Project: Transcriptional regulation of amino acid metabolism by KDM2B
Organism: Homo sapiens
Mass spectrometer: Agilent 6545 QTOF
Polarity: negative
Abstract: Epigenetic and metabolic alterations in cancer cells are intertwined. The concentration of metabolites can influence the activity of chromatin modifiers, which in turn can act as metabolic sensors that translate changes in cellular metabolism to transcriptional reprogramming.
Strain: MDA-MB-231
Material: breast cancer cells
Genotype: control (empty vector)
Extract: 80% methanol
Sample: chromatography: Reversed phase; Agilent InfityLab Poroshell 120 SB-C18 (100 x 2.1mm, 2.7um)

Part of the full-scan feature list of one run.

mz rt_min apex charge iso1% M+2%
512.2984 16.34 1.1e5 1 24 -
173.0268 16.34 6.9e4 - - -
531.0087 16.34 5.3e4 - - -
318.0683 16.36 8.4e4 - - -
327.2538 16.36 5.8e4 - - -
275.0572 16.37 3.5e5 - - -
531.3024 16.37 7.2e4 1 25 -
411.0775 16.38 1.1e5 - - -
371.1715 16.38 9.9e4 - - -
370.1760 16.38 4.8e4 - - -
130.0858 16.39 1.2e5 - - -
353.0045 16.39 5.4e4 - - -
243.1960 16.40 4.4e5 1 15 -
320.0603 16.40 2.5e5 - - -
298.1561 16.40 8.8e4 - - -
581.5261 16.40 6.2e4 - - -
307.1581 16.41 1.8e5 1 17 -
163.0386 16.41 6.8e4 - - -
355.1945 16.42 5.2e4 - - -
331.0458 16.42 5.3e4 - - -
271.2278 16.45 4.0e5 1 20 -
537.3886 16.45 8.4e4 - - -
295.2274 16.47 1.1e5 1 21 -
351.2207 16.47 7.4e4 - - -
403.3060 16.48 6.0e4 - - -
305.1868 16.49 5.8e4 - - -
315.2171 16.50 9.4e4 - - -
337.1997 16.50 4.8e4 - - -
255.1962 16.51 1.6e5 1 19 -
483.1078 16.51 1.5e5 1 35 -
283.2273 16.52 1.8e5 1 17 -
299.2221 16.53 2.1e5 1 23 -
246.0621 16.53 1.0e5 - - -
416.3374 16.54 9.7e4 - - -
160.9343 16.54 6.4e4 - - -
313.1572 16.54 6.1e4 - - -
437.2907 16.55 6.8e4 - - -
130.0858 16.57 1.1e5 - - -
451.0390 16.57 5.2e4 - - -
317.2332 16.58 5.8e4 - - -
303.0560 16.59 5.2e4 - - -
512.2983 16.60 1.4e5 1 32 -
397.1379 16.62 1.2e5 1 24 -
503.1299 16.62 9.9e4 1 37 -
259.0489 16.62 6.8e4 - - -
281.2485 16.63 1.1e5 1 18 -
334.0767 16.65 5.0e4 - - -
371.2436 16.66 7.5e4 - - -
308.0426 16.66 5.8e4 - - -
130.0859 16.69 1.4e5 - - -
365.1401 16.69 1.3e5 1 23 -
283.2274 16.71 4.8e4 - - -
113.9875 16.72 8.8e4 - - -
199.1694 16.72 7.7e4 - - -
309.1527 16.72 6.0e4 - - -
257.1756 16.73 1.1e5 - - -
295.2277 16.73 6.5e4 - - -
243.1960 16.75 1.3e5 - - -
337.1995 16.75 5.7e4 - - -
377.2001 16.76 4.6e5 1 22 -
283.2639 16.76 5.5e4 - - -
271.2280 16.77 4.3e5 1 22 -
315.2542 16.78 1.7e5 1 27 -
285.2432 16.79 9.2e4 - - -
116.0703 16.82 5.3e4 - - -
140.9847 16.84 8.2e4 - - -
249.1495 16.84 6.6e4 - - -
283.2273 16.84 5.3e4 - - -
416.3376 16.87 1.6e5 - - -
322.2138 16.87 6.0e4 - - -
321.2107 16.89 3.3e5 - - -
136.9084 16.92 6.5e4 - - -
423.3276 16.93 2.0e5 1 31 -
279.1632 16.95 9.4e4 - - -
353.0044 16.96 5.0e4 - - -
163.0386 16.96 5.0e4 - - -
298.2463 16.97 2.6e5 - - -
313.2387 16.98 3.7e5 1 21 -
343.2485 16.98 1.4e5 1 24 -
500.2787 16.98 1.1e5 1 32 -
365.2309 16.98 7.4e4 - - -
103.9187 16.98 5.2e4 - - -
283.2641 16.99 5.3e4 - - -
367.2470 17.01 5.5e4 - - -
315.2171 17.02 1.0e5 - - -
337.1998 17.02 1.1e5 - - -
140.9847 17.05 8.0e4 - - -
385.0106 17.05 4.8e4 - - -
399.2745 17.06 5.3e4 - - -
369.0356 17.08 5.2e4 - - -
403.3061 17.09 2.7e5 1 22 -
333.2197 17.09 5.7e4 - - -
393.2780 17.09 5.6e4 - - -
395.2473 17.12 6.5e4 - - -
315.2542 17.14 1.6e5 1 23 -
335.0137 17.14 5.0e4 - - -
140.9926 17.14 8.6e4 - - -
423.3840 17.16 6.2e4 1 33 -
377.2724 17.16 6.2e4 - - -
149.0229 17.16 5.0e4 - - -
194.9235 17.20 1.3e5 - - -
247.0002 17.20 6.8e4 - - -
185.0058 17.20 5.0e4 - - -
715.4457 17.22 1.2e5 - - -
283.2274 17.22 7.6e4 - - -
326.9027 17.22 5.7e4 - - -
257.2118 17.23 1.8e5 1 18 -
285.2431 17.23 4.8e4 - - -
313.2386 17.24 6.6e4 - - -
180.8986 17.25 1.3e5 - - -
321.1739 17.26 1.1e5 - - -
437.2908 17.26 7.7e4 - - -
443.3485 17.27 1.2e5 - - -
339.1995 17.28 1.2e5 - - -
297.2437 17.29 4.2e5 - - -
405.2684 17.29 8.9e4 - - -
343.2484 17.29 7.3e4 - - -
286.9962 17.31 5.0e4 - - -
540.3305 17.32 8.1e4 1 30 -
716.4495 17.32 6.8e4 - - -
444.2753 17.32 4.8e4 - - -
269.2487 17.33 1.1e5 - - -
140.9847 17.35 6.8e4 - - -
246.9998 17.35 5.8e4 - - -
383.3163 17.36 6.3e4 - - -
841.7500 17.36 5.6e4 1 68 -
369.3002 17.36 5.4e4 - - -
339.2151 17.36 1.3e5 - - -
317.2332 17.37 7.1e4 - - -
327.2532 17.38 1.8e5 1 24 -
429.2861 17.39 7.1e4 - - -
361.0111 17.39 5.2e4 - - -
421.2964 17.39 4.8e4 - - -
283.2639 17.40 7.6e4 - - -
298.1560 17.40 5.3e4 - - -
610.5617 17.41 7.8e4 - - -
335.0136 17.41 5.2e4 - - -
178.0167 17.44 5.8e4 - - -
609.5581 17.45 1.9e5 - - -
326.9879 17.45 5.1e4 - - -
465.4308 17.45 5.0e4 - - -
343.2485 17.46 1.1e5 1 27 -
479.3007 17.46 6.2e4 - - -
385.0104 17.46 5.1e4 - - -
283.2273 17.47 2.1e5 1 19 -
314.1677 17.47 6.4e4 - - -
128.9955 17.47 5.3e4 - - -
299.2589 17.48 4.2e5 1 20 -
287.0322 17.48 5.7e4 - - -
379.0013 17.48 5.1e4 - - -
353.3055 17.48 4.9e4 - - -
451.3057 17.49 1.6e5 1 21 -
431.3201 17.49 1.2e5 - - -
802.5595 17.49 5.0e4 - - -
353.0233 17.49 4.8e4 - - -
321.2104 17.50 5.7e4 - - -
881.6894 17.52 1.8e5 1 61 30
395.2547 17.52 7.4e4 - - -
319.0020 17.52 5.9e4 - - -
397.2260 17.52 3.8e5 1 16 -
379.1560 17.52 3.0e5 1 21 -
178.0207 17.52 5.9e4 - - -
540.3305 17.54 1.8e5 1 29 -
391.2517 17.54 7.4e4 - - -
335.0134 17.55 5.5e4 - - -
367.0022 17.55 5.0e4 - - -
430.3533 17.58 5.6e4 - - -
451.0383 17.58 5.6e4 - - -
194.9874 17.59 1.1e5 - - -
178.0166 17.59 6.0e4 - - -
297.1525 17.60 2.4e5 - - -
194.9235 17.62 1.1e5 - - -
433.3332 17.62 7.7e4 1 27 -
299.2589 17.64 3.7e5 1 20 -
437.2909 17.64 1.0e5 1 27 -
421.2267 17.65 4.7e5 - - -
417.0169 17.65 5.5e4 - - -
323.1686 17.67 6.6e4 - - -
110.9743 17.67 5.7e4 - - -
326.9880 17.67 5.5e4 - - -
285.2065 17.67 1.9e5 1 17 -
144.9905 17.67 1.1e5 - - -
422.2292 17.67 1.1e5 - - -
761.6144 17.67 5.9e4 1 58 -
465.2880 17.68 8.3e4 1 32 -
801.5564 17.68 7.2e4 - - -
441.2532 17.69 1.9e5 1 18 -
227.2010 17.69 8.8e4 - - -
140.9925 17.69 7.1e4 - - -
111.0185 17.69 6.5e4 - - -
236.9988 17.69 5.0e4 - - -
353.0041 17.70 5.6e4 - - -
185.0058 17.70 5.6e4 - - -
297.1525 17.71 2.4e5 - - -
255.2327 17.71 7.5e4 - - -
178.0166 17.71 5.4e4 - - -
343.2485 17.72 1.5e5 1 29 -
1014.9094 17.73 4.8e4 - - -
206.0163 17.73 4.7e4 - - -
341.2695 17.75 2.5e5 1 16 -
526.3592 17.75 8.0e4 - - -
412.2488 17.76 5.3e4 - - -
496.3201 17.77 5.8e4 - - -
682.9408 17.79 5.4e4 - - -
485.2780 17.82 9.4e4 1 23 -
371.2432 17.82 6.6e4 - - -
286.9960 17.82 5.4e4 - - -
246.9998 17.83 6.8e4 - - -
419.3017 17.84 8.6e4 - - -
171.1013 17.84 5.5e4 - - -
323.1896 17.85 2.5e5 1 18 -
579.3928 17.85 7.2e4 - - -
367.0199 17.85 5.2e4 - - -
110.9742 17.86 5.0e4 - - -
401.3087 17.87 5.9e4 - - -
180.9719 17.87 1.5e5 - - -
375.2750 17.87 1.1e5 - - -
140.9926 17.87 7.6e4 - - -
178.0205 17.87 6.8e4 - - -
501.0355 17.87 5.2e4 - - -
284.9994 17.87 5.0e4 - - -
517.0104 17.87 4.7e4 - - -
400.3432 17.88 1.4e5 - - -
327.2533 17.88 9.0e4 - - -
473.4033 17.89 1.5e5 - - -
353.0044 17.89 5.5e4 - - -
269.0056 17.89 5.2e4 - - -
206.0495 17.89 4.8e4 - - -
397.0101 17.89 4.8e4 - - -
385.3137 17.90 1.6e5 - - -
787.6328 17.90 8.1e4 1 67 -
102.9553 17.91 1.8e5 - - -
365.2305 17.91 6.1e4 - - -
736.5667 17.94 7.1e4 - - -
495.3169 17.95 1.6e5 - - -
933.7906 17.95 5.8e4 - - -
474.4064 17.96 5.4e4 - - -
509.3333 17.97 1.2e5 - - -
155.0006 17.97 7.8e4 - - -
660.5314 17.99 1.8e5 - - -
603.3737 17.99 6.6e4 - - -
525.3558 17.99 2.2e5 - - -
552.4026 17.99 6.6e4 - - -
140.9846 17.99 6.3e4 - - -
490.3644 17.99 6.0e4 - - -
890.7212 18.00 1.9e5 - - -
260.9160 18.00 8.4e4 - - -
481.0118 18.00 4.8e4 - - -
418.3432 18.02 2.3e5 1 14 -
793.5317 18.02 1.8e5 1 63 -
381.3373 18.02 1.4e5 1 29 -
178.0166 18.02 5.7e4 - - -
435.0078 18.02 5.2e4 - - -
367.2637 18.02 4.7e5 1 26 -
551.4027 18.02 1.9e5 - - -
1008.7654 18.02 1.3e5 - - -
500.4192 18.02 7.1e4 - - -
185.0058 18.02 5.6e4 - - -
386.3172 18.02 5.3e4 - - -
618.5227 18.03 4.5e5 1 23 -
889.7148 18.03 2.6e5 - - -
538.3841 18.03 1.9e5 - - -
628.3796 18.03 1.5e5 - - -
772.6738 18.03 9.2e4 - - -
575.4521 18.04 1.6e5 1 52 11
327.1801 18.04 5.2e4 - - -
236.9989 18.04 4.9e4 - - -
375.2750 18.05 2.5e5 1 23 -
489.3617 18.05 2.2e5 - - -
361.1660 18.05 6.8e4 - - -
863.7007 18.05 5.1e4 1 70 -
539.3720 18.05 4.7e4 - - -
687.5594 18.06 3.6e5 - - -
1007.7634 18.06 2.1e5 - - -
614.3650 18.06 2.1e5 - - -
932.7903 18.06 1.9e5 - - -
735.5677 18.06 1.4e5 - - -
173.9252 18.06 1.3e5 - - -
411.3478 18.06 7.9e4 - - -
417.0170 18.06 5.0e4 - - -
1009.7630 18.07 7.8e4 1 55 -
661.5310 18.07 6.5e4 - - -
627.3796 18.08 3.2e5 - - -
297.1526 18.08 1.9e5 - - -
445.3517 18.08 1.3e5 - - -
891.7202 18.08 9.4e4 1 49 -
688.5614 18.09 1.9e5 1 46 -
795.5332 18.09 6.3e4 - - -
629.3797 18.09 5.5e4 - - -
307.1949 18.09 5.4e4 - - -
285.2431 18.10 2.3e5 1 22 -
723.5376 18.10 5.9e4 - - -
98.9376 18.10 5.7e4 - - -
408.9915 18.10 5.6e4 - - -
399.2745 18.11 3.0e5 1 25 -
615.3638 18.11 8.7e4 - - -
289.0113 18.11 4.8e4 - - -
771.6718 18.12 1.4e5 - - -
527.3534 18.12 8.8e4 - - -
355.2851 18.14 1.0e5 - - -
286.9962 18.14 5.7e4 - - -
241.2170 18.15 5.8e4 - - -
637.5900 18.17 8.4e4 - - -
335.1901 18.17 8.2e4 - - -
357.2642 18.17 6.8e4 - - -
658.5313 18.18 1.1e5 - - -
811.7392 18.18 5.9e4 - - -
134.8933 18.18 5.1e4 - - -
193.0326 18.18 5.0e4 - - -
582.5290 18.19 1.6e5 1 25 -
502.4186 18.19 9.1e4 - - -
319.0020 18.19 7.1e4 - - -
327.2534 18.20 1.2e5 - - -
187.9384 18.21 6.6e4 - - -
547.0216 18.21 5.2e4 - - -
178.0207 18.22 7.0e4 - - -
451.0381 18.22 6.3e4 - - -
581.5258 18.23 4.4e5 - - -
607.4891 18.23 3.8e5 - - -
341.2695 18.23 1.6e5 1 22 -
367.2154 18.23 1.4e5 - - -
101.9323 18.23 1.4e5 - - -
789.6476 18.23 1.2e5 1 67 27
869.7805 18.23 8.4e4 1 57 -
250.9941 18.23 5.9e4 - - -
501.4158 18.24 2.6e5 - - -
787.6689 18.24 1.4e5 - - -
320.9979 18.24 4.8e4 - - -
287.0320 18.25 6.7e4 - - -
118.9253 18.25 5.8e4 - - -
397.0300 18.25 5.2e4 - - -
283.0006 18.25 5.1e4 - - -
411.0082 18.25 5.1e4 - - -
405.2644 18.27 6.5e4 - - -
279.0067 18.27 5.3e4 - - -
383.1896 18.27 4.8e4 - - -
345.2810 18.28 4.5e5 1 22 -
773.6528 18.28 4.3e5 1 64 21
351.2513 18.28 3.8e5 1 20 -
431.1949 18.28 1.5e5 1 24 49
412.1926 18.28 1.3e5 - - -
344.2854 18.28 1.0e5 - - -
368.9990 18.28 9.0e4 - - -
788.6708 18.28 8.8e4 1 39 -
501.0354 18.28 5.7e4 - - -
385.0105 18.28 5.7e4 - - -
443.2792 18.28 5.5e4 - - -
651.4912 18.28 5.4e4 - - -
612.4313 18.28 4.8e4 - - -
659.5290 18.29 3.6e5 - - -
567.5348 18.29 1.3e5 1 38 -
429.1935 18.29 1.0e5 1 37 -
469.0298 18.29 8.6e4 - - -
655.6080 18.29 6.3e4 1 58 -
650.4599 18.29 5.7e4 - - -
485.0241 18.29 5.7e4 - - -
497.0238 18.29 5.0e4 - - -
427.0206 18.29 4.9e4 - - -
772.5430 18.29 4.7e4 - - -
895.7060 18.30 1.9e5 1 65 -
608.4922 18.30 1.6e5 - - -
131.9429 18.30 1.5e5 - - -
389.2877 18.30 1.1e5 - - -
771.5436 18.30 5.9e4 - - -
388.2917 18.30 5.8e4 - - -
491.3864 18.30 5.7e4 - - -
513.0182 18.30 5.4e4 - - -
529.0301 18.30 5.1e4 - - -
413.2226 18.31 2.4e5 1 26 -
1168.0512 18.31 1.1e5 1 99 48
649.5009 18.31 7.7e4 - - -
397.2449 18.31 6.5e4 - - -
328.1833 18.31 6.3e4 - - -
770.5445 18.31 6.2e4 - - -
428.1870 18.31 5.0e4 - - -
479.0337 18.31 4.9e4 - - -
403.0011 18.31 4.8e4 - - -
523.0016 18.31 4.8e4 - - -
416.9998 18.31 4.7e4 - - -
128.9482 18.32 6.8e4 - - -
246.9997 18.32 6.4e4 - - -
99.9243 18.33 2.2e5 - - -
117.9272 18.33 1.7e5 - - -
114.9326 18.33 8.7e4 - - -
815.5745 18.33 5.8e4 - - -
132.9221 18.34 2.2e5 - - -
159.9380 18.34 1.4e5 - - -
113.9247 18.34 1.1e5 - - -
178.0166 18.34 6.5e4 - - -
421.0116 18.34 5.0e4 - - -
253.0099 18.34 5.0e4 - - -
449.0229 18.34 4.8e4 - - -
393.1715 18.36 1.8e5 - - -
632.5121 18.37 2.1e5 1 47 16
335.0135 18.37 6.1e4 - - -
897.7103 18.37 5.8e4 - - -
571.4977 18.37 5.1e4 - - -
327.1803 18.38 3.1e5 - - -
144.9220 18.38 2.5e5 - - -
206.0163 18.38 6.8e4 - - -
